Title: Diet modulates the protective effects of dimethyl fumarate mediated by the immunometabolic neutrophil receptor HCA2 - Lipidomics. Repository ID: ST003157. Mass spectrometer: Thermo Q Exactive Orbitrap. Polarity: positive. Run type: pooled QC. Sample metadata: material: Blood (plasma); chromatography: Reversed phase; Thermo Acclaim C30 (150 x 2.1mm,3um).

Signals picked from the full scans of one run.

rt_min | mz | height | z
5.80 | 1110.050 | 2.2e5 | 3
5.80 | 919.336 | 2.2e5 | -
5.80 | 1213.112 | 2.2e5 | 3
5.85 | 360.323 | 6.7e6 | -
5.85 | 606.449 | 4.8e6 | 1
5.85 | 673.528 | 4.6e6 | 1
5.85 | 697.658 | 2.5e6 | 1
5.85 | 321.315 | 2.5e6 | -
5.85 | 695.509 | 1.3e6 | 1
5.85 | 1344.763 | 1.2e6 | 1
5.85 | 628.431 | 8.2e5 | 1
5.85 | 866.570 | 7.8e5 | 1
5.85 | 942.619 | 7.7e5 | -
5.85 | 1199.445 | 4.5e5 | -
5.85 | 893.087 | 4.3e5 | 2
5.85 | 878.081 | 4.0e5 | -
5.85 | 1228.796 | 4.0e5 | -
5.85 | 913.268 | 3.5e5 | 3
5.85 | 867.075 | 3.4e5 | 2
5.85 | 899.840 | 3.1e5 | -
5.85 | 1124.725 | 2.7e5 | -
5.85 | 883.917 | 2.6e5 | -
5.85 | 1125.060 | 2.5e5 | 3
5.85 | 1139.065 | 2.4e5 | 3
5.85 | 1037.009 | 2.4e5 | 3
5.85 | 1105.389 | 2.3e5 | 3
5.85 | 1169.086 | 2.3e5 | 3
5.90 | 833.299 | 1.0e6 | 2
5.90 | 822.540 | 8.5e5 | -
5.90 | 866.319 | 6.7e5 | 2
5.90 | 942.954 | 6.4e5 | -
5.90 | 888.584 | 4.6e5 | 2
5.90 | 811.035 | 4.6e5 | -
5.90 | 1140.408 | 4.3e5 | -
5.90 | 877.325 | 4.3e5 | 2
5.90 | 823.047 | 4.1e5 | -
5.90 | 898.592 | 3.8e5 | -
5.90 | 1062.034 | 3.3e5 | 3
5.90 | 881.072 | 3.2e5 | -
5.90 | 1066.360 | 3.1e5 | -
5.90 | 871.073 | 3.1e5 | -
5.90 | 1052.020 | 3.0e5 | -
5.90 | 1090.379 | 3.0e5 | 1
5.90 | 1090.712 | 2.9e5 | 1
5.90 | 1096.381 | 2.7e5 | -
5.90 | 1038.016 | 2.7e5 | -
5.90 | 859.815 | 2.7e5 | -
5.90 | 904.596 | 2.3e5 | -
5.90 | 837.802 | 2.2e5 | -
5.94 | 580.433 | 1.3e7 | 1
5.94 | 822.293 | 8.8e5 | 2
5.94 | 800.280 | 8.4e5 | -
5.94 | 833.550 | 8.1e5 | 2
5.94 | 855.564 | 7.0e5 | 2
5.94 | 844.557 | 6.9e5 | 2
5.94 | 1046.019 | 5.5e5 | 3
5.94 | 1060.694 | 5.5e5 | 3
5.94 | 789.022 | 5.0e5 | 2
5.94 | 767.009 | 4.3e5 | -
5.94 | 1075.704 | 4.2e5 | 1
5.94 | 309.278 | 3.4e5 | -
5.94 | 801.538 | 3.4e5 | -
5.94 | 870.821 | 2.8e5 | -
5.94 | 869.574 | 2.7e5 | -
5.94 | 826.794 | 2.6e5 | -
5.94 | 1140.743 | 2.4e5 | -
5.94 | 1067.031 | 2.3e5 | -
5.94 | 543.342 | 2.2e5 | -
5.99 | 676.491 | 3.3e6 | 1
5.99 | 602.415 | 2.2e6 | 1
5.99 | 811.286 | 8.2e5 | 2
5.99 | 800.531 | 8.1e5 | 2
5.99 | 844.809 | 5.2e5 | 2
5.99 | 698.473 | 4.9e5 | 1
5.99 | 1061.698 | 4.4e5 | -
5.99 | 1076.039 | 3.9e5 | -
5.99 | 1007.995 | 2.7e5 | -
5.99 | 1022.669 | 2.7e5 | -
5.99 | 1081.035 | 2.4e5 | 3
6.03 | 726.506 | 2.3e6 | 1
6.03 | 778.015 | 4.0e5 | -
6.03 | 748.488 | 3.4e5 | -
6.03 | 1370.779 | 2.6e5 | -
6.03 | 1066.696 | 2.5e5 | -
6.03 | 1051.685 | 2.3e5 | 1
6.03 | 1096.046 | 2.3e5 | 1
6.06 | 1016.668 | 8.9e5 | 1
6.06 | 789.273 | 8.0e5 | 2
6.06 | 811.537 | 7.7e5 | 2
6.06 | 1031.343 | 6.7e5 | 3
6.06 | 632.465 | 5.5e5 | 1
6.06 | 1076.373 | 2.9e5 | 1
6.09 | 1046.687 | 8.3e5 | 1
6.09 | 1061.363 | 7.0e5 | -
6.09 | 778.516 | 6.1e5 | 2
6.09 | 1047.022 | 5.4e5 | 1
6.09 | 665.496 | 5.3e5 | 1
6.09 | 800.782 | 5.1e5 | 2
6.09 | 1047.359 | 5.0e5 | 1
6.09 | 1008.331 | 3.5e5 | 1
6.09 | 898.928 | 3.2e5 | -
6.09 | 1023.006 | 3.0e5 | 1
6.09 | 1062.707 | 2.7e5 | -
6.09 | 812.797 | 2.2e5 | -
6.09 | 604.460 | 2.2e5 | -
6.09 | 1023.341 | 2.2e5 | -
6.11 | 778.267 | 6.3e5 | 2
6.11 | 767.512 | 5.3e5 | -
6.11 | 964.641 | 2.9e5 | -
6.11 | 562.450 | 2.3e5 | -
6.14 | 780.554 | 1.1e6 | 1
6.14 | 475.297 | 2.2e5 | -
6.17 | 1002.662 | 1.4e6 | -
6.17 | 1017.003 | 1.3e6 | 3
6.17 | 649.528 | 9.2e5 | 1
6.17 | 1018.008 | 7.2e5 | 3
6.17 | 756.505 | 4.4e5 | -
6.17 | 671.510 | 3.2e5 | 1
6.21 | 702.507 | 9.3e6 | 1
6.21 | 756.254 | 4.8e5 | 2
6.21 | 792.477 | 3.0e5 | 1
6.21 | 963.971 | 2.7e5 | 3
6.23 | 724.489 | 1.3e6 | 1
6.23 | 987.318 | 1.2e6 | 3
6.23 | 1001.993 | 1.0e6 | 3
6.23 | 1002.997 | 9.5e5 | 1
6.23 | 745.247 | 3.3e5 | 2
6.23 | 978.645 | 2.8e5 | 3
6.23 | 768.015 | 2.6e5 | 2
6.23 | 1008.665 | 2.3e5 | -
6.23 | 625.369 | 2.3e5 | -
6.27 | 661.528 | 2.4e6 | 1
6.27 | 774.565 | 1.3e6 | 1
6.27 | 957.967 | 1.3e6 | 3
6.27 | 972.642 | 1.3e6 | 3
6.27 | 943.292 | 1.2e6 | 3
6.27 | 683.510 | 7.6e5 | 1
6.27 | 1003.333 | 7.6e5 | 3
6.27 | 776.579 | 6.9e5 | -
6.27 | 606.476 | 6.9e5 | 1
6.27 | 974.656 | 6.1e5 | -
6.27 | 767.261 | 5.3e5 | 2
6.27 | 974.991 | 3.8e5 | -
6.27 | 693.554 | 3.4e5 | -
6.27 | 949.296 | 2.6e5 | 3
6.27 | 744.996 | 2.5e5 | 2
6.27 | 650.441 | 2.3e5 | -
6.27 | 628.458 | 2.3e5 | -
6.27 | 919.946 | 2.2e5 | 3
6.31 | 960.315 | 3.4e5 | -
6.31 | 699.544 | 2.7e5 | 1
6.31 | 806.571 | 2.6e5 | 1
6.35 | 852.554 | 4.4e5 | 1
6.35 | 725.560 | 4.0e5 | 1
6.35 | 776.865 | 2.4e5 | 3
6.37 | 928.952 | 1.6e6 | 3
6.37 | 585.413 | 3.3e5 | -
6.37 | 706.547 | 3.3e5 | 1
6.37 | 526.483 | 2.8e5 | -
6.37 | 734.241 | 2.3e5 | -
6.37 | 761.855 | 2.1e5 | -
6.41 | 929.958 | 6.2e5 | 3
6.41 | 1138.757 | 5.5e5 | 1
6.41 | 686.183 | 5.2e5 | 1
6.41 | 664.492 | 2.9e5 | -
6.41 | 920.616 | 2.1e5 | -
6.44 | 945.306 | 4.7e5 | -
6.44 | 1358.781 | 4.2e5 | 1
6.44 | 1159.686 | 3.7e5 | 1
6.44 | 1143.711 | 3.3e5 | 1
6.44 | 1380.763 | 2.6e5 | 1
6.44 | 579.460 | 2.1e5 | -
6.46 | 691.539 | 1.6e6 | 1
6.46 | 752.524 | 1.1e6 | 1
6.46 | 928.617 | 9.9e5 | 1
6.46 | 913.942 | 9.1e5 | 3
6.46 | 899.935 | 8.6e5 | -
6.46 | 944.970 | 6.6e5 | 1
6.46 | 713.521 | 4.4e5 | 1
6.46 | 945.642 | 2.9e5 | -
6.46 | 762.190 | 2.7e5 | -
6.46 | 747.180 | 2.4e5 | 3
6.46 | 905.607 | 2.3e5 | 1
6.49 | 899.601 | 1.2e6 | 1
6.49 | 856.514 | 4.8e5 | 1
6.49 | 626.216 | 4.2e5 | 1
6.49 | 687.544 | 3.5e5 | 1
6.49 | 620.466 | 2.6e5 | 1
6.49 | 847.691 | 2.6e5 | 1
6.49 | 571.473 | 2.4e5 | 1
6.52 | 576.466 | 1.5e6 | 1
6.52 | 620.430 | 8.9e5 | 1
6.52 | 598.448 | 5.8e5 | 1
6.52 | 558.456 | 2.7e5 | -
6.52 | 688.418 | 2.3e5 | -
6.52 | 756.406 | 2.1e5 | -
6.56 | 722.534 | 6.1e5 | -
6.56 | 900.944 | 3.6e5 | -
6.56 | 870.919 | 3.2e5 | -
6.58 | 592.471 | 1.1e6 | 1
